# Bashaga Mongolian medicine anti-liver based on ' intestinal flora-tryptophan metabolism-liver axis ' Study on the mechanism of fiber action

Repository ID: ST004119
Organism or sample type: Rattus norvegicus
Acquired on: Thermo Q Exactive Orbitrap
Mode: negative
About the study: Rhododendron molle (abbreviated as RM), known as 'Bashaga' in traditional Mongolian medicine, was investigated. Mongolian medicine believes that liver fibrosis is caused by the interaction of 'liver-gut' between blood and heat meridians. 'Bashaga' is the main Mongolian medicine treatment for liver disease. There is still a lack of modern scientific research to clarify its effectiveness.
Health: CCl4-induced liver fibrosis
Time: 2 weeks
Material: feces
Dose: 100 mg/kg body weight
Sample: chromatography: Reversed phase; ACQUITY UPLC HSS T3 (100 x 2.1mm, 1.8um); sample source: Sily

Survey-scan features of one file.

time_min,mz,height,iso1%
6.33,508.200,2.4e5,36
6.33,492.234,2.1e5,-
6.33,509.224,2.0e5,-
6.33,879.633,1.9e5,-
6.33,243.196,1.9e5,-
6.33,572.320,1.9e5,-
6.33,468.273,1.6e5,-
6.33,524.172,1.5e5,-
6.33,527.259,1.4e5,-
6.33,481.181,1.1e5,-
6.33,532.212,8.7e4,29
6.33,345.210,8.3e4,-
6.33,541.211,4.5e4,-
6.36,501.322,4.4e5,37
6.36,287.222,3.4e5,-
6.36,417.228,3.1e5,33
6.36,555.330,2.1e5,-
6.36,480.223,1.6e5,-
6.36,483.278,1.5e5,-
6.36,563.268,1.4e5,-
6.36,518.147,1.1e5,-
6.36,540.307,9.6e4,-
6.36,464.276,9.0e4,48
6.36,357.228,7.8e4,-
6.36,403.249,7.7e4,-
6.36,637.140,7.6e4,-
6.36,211.133,7.4e4,-
6.36,554.205,5.8e4,-
6.40,455.316,3.5e5,-
6.40,391.162,1.5e5,-
6.40,567.263,1.5e5,-
6.40,215.880,1.1e5,-
6.40,431.316,1.1e5,-
6.40,309.207,1.0e5,-
6.40,487.174,8.3e4,-
6.40,640.450,7.1e4,-
6.40,190.014,5.1e4,-
6.40,196.810,4.0e4,-
6.44,461.327,4.5e5,33
6.44,570.304,2.5e5,-
6.44,665.237,2.0e5,-
6.44,333.207,1.2e5,-
6.44,457.257,7.9e4,-
6.44,626.332,7.1e4,-
6.44,320.886,6.1e4,-
6.44,351.217,5.7e4,-
6.44,522.352,4.7e4,-
6.44,536.367,4.4e4,-
6.44,470.322,4.2e4,-
6.44,368.280,4.2e4,-
6.44,431.280,4.2e4,-
6.44,527.303,3.3e4,-
6.47,407.328,4.7e5,30
6.47,537.289,3.0e5,34
6.47,474.262,2.3e5,23
6.47,471.344,1.3e5,-
6.47,436.246,1.2e5,-
6.47,120.898,1.2e5,-
6.47,423.275,1.0e5,-
6.47,507.278,7.9e4,-
6.47,433.295,6.7e4,-
6.47,339.254,6.2e4,-
6.47,262.858,4.6e4,-
6.47,122.023,3.9e4,-
6.47,188.912,3.1e4,-
6.51,225.926,1.5e5,-
6.51,421.295,6.5e4,-
6.51,308.864,5.7e4,-
6.51,158.977,5.1e4,-
6.51,543.334,4.3e4,-
6.51,200.805,4.2e4,-
6.51,510.351,3.8e4,-
6.51,325.854,3.7e4,-
6.51,409.259,3.4e4,-
6.51,507.295,3.4e4,-
6.54,283.191,3.3e5,-
6.54,465.322,3.1e5,29
6.54,469.296,2.8e5,-
6.54,388.307,1.6e5,28
6.54,271.191,1.4e5,-
6.54,498.263,1.3e5,-
6.54,659.318,1.3e5,-
6.54,389.201,9.5e4,-
6.54,618.304,7.6e4,-
6.54,314.817,5.4e4,-
6.54,496.412,5.0e4,-
6.54,443.301,4.3e4,-
6.54,552.307,3.9e4,-
6.54,541.374,3.8e4,-
6.54,477.286,3.7e4,-
6.54,549.343,3.6e4,-
6.54,347.226,2.8e4,-
6.58,453.231,3.9e5,23
6.58,565.284,1.3e5,-
6.58,249.113,1.2e5,-
6.58,363.218,1.1e5,-
6.58,505.317,9.9e4,31
6.58,417.301,9.9e4,-
6.58,562.315,7.1e4,-
6.58,469.316,6.6e4,-
6.58,511.364,6.4e4,-
6.58,375.184,4.4e4,-
6.58,177.844,4.2e4,-
6.58,211.921,3.7e4,-
6.58,465.231,3.5e4,-
6.58,180.830,3.3e4,-
6.58,129.054,3.0e4,-
6.58,248.922,2.9e4,-
6.58,182.896,2.8e4,-
6.62,209.948,2.5e5,11
6.62,475.343,2.4e5,30
6.62,257.819,1.6e5,-
6.62,154.062,1.6e5,-
6.62,361.242,1.2e5,-
6.62,655.353,1.1e5,-
6.62,586.314,1.0e5,-
6.62,191.107,9.6e4,-
6.62,221.842,9.5e4,-
6.62,324.846,8.9e4,-
6.62,207.836,7.8e4,-
6.62,249.848,6.4e4,-
6.62,125.872,6.4e4,-
6.62,492.341,6.2e4,-
6.62,388.257,5.9e4,-
6.62,251.845,4.9e4,-
6.62,531.332,4.3e4,-
6.62,215.868,3.8e4,-
6.65,445.296,3.5e5,28
6.65,219.845,1.4e5,-
6.65,433.259,1.1e5,-
6.65,417.264,8.8e4,-
6.65,551.268,5.1e4,-
6.65,667.388,5.0e4,-
6.65,476.310,4.7e4,-
6.65,229.915,3.5e4,-
6.65,246.895,3.5e4,-
6.65,112.998,3.5e4,-
6.65,127.869,3.4e4,-
6.65,232.858,3.2e4,-
6.69,510.325,8.9e4,-
6.69,383.190,7.7e4,-
6.69,218.876,5.2e4,-
6.69,231.943,4.6e4,-
6.69,375.220,4.0e4,-
6.72,447.311,5.2e5,26
6.72,618.173,5.1e5,41
6.72,433.332,4.9e5,32
6.72,621.400,3.9e5,48
6.72,915.671,3.1e5,63
6.72,459.312,2.4e5,33
6.72,194.081,2.1e5,-
6.72,639.243,1.7e5,-
6.72,295.155,1.7e5,-
6.72,622.166,1.6e5,42
6.72,408.251,1.6e5,-
6.72,483.311,1.0e5,-
6.72,265.217,9.8e4,-
6.72,671.348,8.8e4,-
6.72,381.226,7.8e4,-
6.72,688.238,7.7e4,-
6.72,359.280,7.4e4,-
6.72,783.173,7.1e4,-
6.72,749.191,6.4e4,-
6.72,527.268,5.2e4,-
6.72,510.308,5.0e4,-
6.72,413.163,4.6e4,-
6.72,423.252,4.6e4,-
6.72,105.959,4.5e4,-
6.76,215.165,2.8e5,-
6.76,623.325,1.8e5,-
6.76,405.231,1.4e5,-
6.76,331.191,8.0e4,-
6.76,593.233,7.2e4,-
6.76,576.231,4.7e4,-
6.76,350.236,4.0e4,-
6.80,484.302,4.9e5,-
6.80,403.248,4.4e5,30
6.80,877.531,2.9e5,46
6.80,556.349,2.0e5,37
6.80,457.258,1.9e5,37
6.80,551.304,1.8e5,-
6.80,345.210,1.8e5,-
6.80,539.190,1.5e5,-
6.80,309.207,1.5e5,-
6.80,241.216,1.4e5,-
6.80,555.177,1.4e5,-
6.80,593.307,1.4e5,46
6.80,587.289,1.3e5,20
6.80,307.191,1.1e5,-
6.80,581.169,1.0e5,-
6.80,425.246,9.3e4,-
6.80,555.331,9.0e4,-
6.80,287.223,8.9e4,-
6.80,496.221,8.7e4,-
6.80,328.052,7.3e4,-
6.80,307.155,7.3e4,-
6.80,608.217,7.0e4,-
6.80,196.926,5.6e4,-
6.80,540.360,5.1e4,-
6.80,549.288,5.1e4,-
6.80,359.225,5.0e4,-
6.80,419.280,4.9e4,-
6.80,714.470,4.7e4,-
6.80,111.911,4.6e4,-
6.80,533.347,4.5e4,-
6.80,109.566,4.0e4,-
6.83,523.240,5.0e5,25
6.83,917.686,4.9e5,67
6.83,435.275,4.7e5,28
6.83,557.256,4.7e5,32
6.83,847.608,4.6e5,85
6.83,637.242,4.3e5,35
6.83,542.310,3.7e5,-
6.83,477.358,3.3e5,33
6.83,610.223,2.7e5,50
6.83,620.251,1.8e5,41
6.83,937.653,1.7e5,-
6.83,671.250,1.7e5,38
6.83,301.238,1.6e5,-
6.83,489.194,1.5e5,-
6.83,582.196,1.4e5,54
6.83,639.447,1.3e5,-
6.83,469.295,1.2e5,-
6.83,602.254,1.1e5,-
6.83,377.209,9.7e4,-
6.83,123.901,9.4e4,-
6.83,494.356,9.2e4,-
6.83,918.582,8.9e4,-
6.83,667.252,8.5e4,-
6.83,601.242,8.4e4,-
6.83,703.186,7.8e4,-
6.83,601.267,5.9e4,-
6.83,641.237,5.9e4,-
6.83,209.066,5.8e4,-
6.83,214.874,4.5e4,-
6.83,114.333,3.5e4,-
6.83,216.884,2.9e4,-
6.87,584.320,4.5e5,26
6.87,266.103,4.5e5,-
6.87,425.291,2.1e5,31
6.87,449.290,1.3e5,-
6.87,685.363,1.1e5,-
6.87,538.314,1.1e5,-
6.87,610.296,1.0e5,-
6.87,181.071,9.9e4,-
6.87,356.047,9.1e4,-
6.87,541.294,7.4e4,-
6.87,350.246,6.2e4,-
6.87,111.913,3.0e4,-
6.87,523.272,2.5e4,-
6.90,392.289,1.8e5,-
6.90,178.915,1.1e5,-
6.90,533.258,9.7e4,-
6.90,455.247,8.3e4,-
6.90,624.183,8.1e4,-
6.90,523.327,7.2e4,-
6.90,237.061,4.8e4,-
6.90,529.318,4.8e4,-
6.94,445.296,2.9e5,35
6.94,620.190,2.6e5,36
6.94,433.332,2.5e5,-
6.94,584.212,2.3e5,42
6.94,760.388,1.8e5,-
6.94,455.280,1.8e5,-
6.94,371.171,8.6e4,-
6.94,496.333,8.5e4,-
6.94,467.247,5.8e4,-
6.94,163.003,3.6e4,-
6.98,219.845,1.1e5,-
6.98,606.174,7.8e4,-
6.98,481.353,7.5e4,-
6.98,643.471,5.9e4,-
6.98,529.283,4.8e4,-
6.98,684.116,4.4e4,-
6.98,148.918,4.0e4,-
6.98,157.862,4.0e4,-
6.98,521.312,3.6e4,-
7.01,467.338,2.1e5,23
7.01,587.322,1.6e5,-
7.01,441.300,1.2e5,-
7.01,243.196,9.9e4,-
7.01,205.839,9.1e4,-
7.01,144.942,8.2e4,-
7.01,258.916,6.7e4,-
7.01,491.375,6.3e4,-
7.01,540.188,5.2e4,-
7.01,490.325,4.8e4,-
7.01,222.913,3.9e4,-
7.01,225.897,3.1e4,-
7.05,239.903,4.9e5,-
7.05,224.826,4.2e5,-
7.05,222.829,4.2e5,-
7.05,207.918,3.9e5,-
7.05,180.918,3.9e5,-
7.05,102.947,3.3e5,-
7.05,201.801,3.2e5,-
7.05,212.884,3.0e5,-
7.05,193.910,2.9e5,-
7.05,188.894,2.8e5,-
7.05,336.858,2.5e5,-
7.05,517.316,2.3e5,-
7.05,163.928,2.1e5,-
7.05,537.325,1.9e5,24
7.05,307.856,1.9e5,-
7.05,324.846,1.9e5,-
7.05,255.822,1.8e5,-
7.05,104.927,1.6e5,-
7.05,176.836,1.4e5,-
7.05,193.815,1.3e5,-
7.05,178.833,1.2e5,-
7.05,226.823,1.2e5,-
7.05,180.899,1.1e5,-
7.05,411.215,1.0e5,-
7.05,144.922,9.6e4,-
7.05,257.212,9.0e4,-
7.05,578.327,8.9e4,-
7.05,314.817,7.8e4,-
7.05,537.379,7.7e4,-
7.05,308.864,7.7e4,-
7.05,262.858,6.8e4,-
7.05,155.896,6.2e4,-
7.05,251.846,6.1e4,-
7.05,188.932,6.1e4,-
7.05,259.816,6.0e4,-
7.05,182.896,5.4e4,-
7.05,342.844,5.3e4,-
7.05,443.280,5.2e4,-
7.05,431.316,5.2e4,-
7.05,192.928,5.0e4,-
7.05,306.816,4.7e4,-
7.05,155.864,4.7e4,-
7.05,326.903,4.7e4,-
7.05,352.853,4.6e4,-
7.05,488.309,4.5e4,-
7.05,353.849,4.2e4,-
7.05,211.921,4.1e4,-
7.05,326.830,3.3e4,-
7.05,623.452,3.2e4,-
7.05,287.798,3.1e4,-
7.08,335.223,4.6e5,23
7.08,209.948,3.4e5,13
7.08,473.363,3.2e5,39
7.08,249.149,2.6e5,-
7.08,604.194,2.4e5,-
7.08,240.902,2.3e5,-
7.08,606.192,1.9e5,-
7.08,263.165,1.7e5,-
7.08,723.379,1.4e5,-
7.08,568.218,1.2e5,48
7.08,213.883,1.0e5,-
7.08,549.344,1.0e5,-
7.08,502.325,9.0e4,-
7.08,249.849,7.6e4,-
7.08,362.875,7.4e4,-
7.08,237.222,7.1e4,-
7.08,244.896,6.7e4,-
7.08,595.236,6.3e4,-
7.08,249.891,5.5e4,-
7.08,184.901,5.0e4,-
7.08,591.290,4.6e4,-
7.08,476.308,4.4e4,-
7.08,275.906,4.3e4,-
7.08,472.833,4.1e4,-
7.08,212.987,4.0e4,-
7.08,338.859,3.6e4,-
7.08,565.315,3.4e4,-
7.08,148.969,3.4e4,-
7.08,421.296,3.4e4,-
7.08,509.312,3.0e4,-
7.08,337.238,2.9e4,-
7.08,259.878,2.6e4,-
7.08,349.867,2.6e4,-
7.12,565.334,1.8e5,-
7.12,257.819,1.8e5,-
7.12,333.207,1.2e5,-
7.12,393.264,1.2e5,-
7.12,125.872,9.1e4,-
7.12,525.309,5.8e4,-
7.12,201.905,4.2e4,-
7.12,232.858,4.0e4,-
7.12,170.870,3.8e4,-
7.12,112.998,3.7e4,-
7.12,127.014,3.4e4,-
7.12,355.249,3.1e4,-
7.16,433.296,3.4e5,-
7.16,309.207,2.1e5,-
7.16,347.223,1.8e5,-
7.16,429.301,1.1e5,-
7.16,332.174,4.3e4,-
7.16,182.918,4.0e4,-
7.23,503.338,3.0e5,-
7.23,890.537,2.4e5,-
7.23,377.200,2.1e5,-
7.23,517.155,2.1e5,-
7.23,475.247,2.0e5,-
7.23,463.306,1.1e5,-
7.23,525.289,9.4e4,-
7.26,821.533,5.1e5,-
7.26,160.024,4.8e5,-
7.26,434.053,4.5e5,-
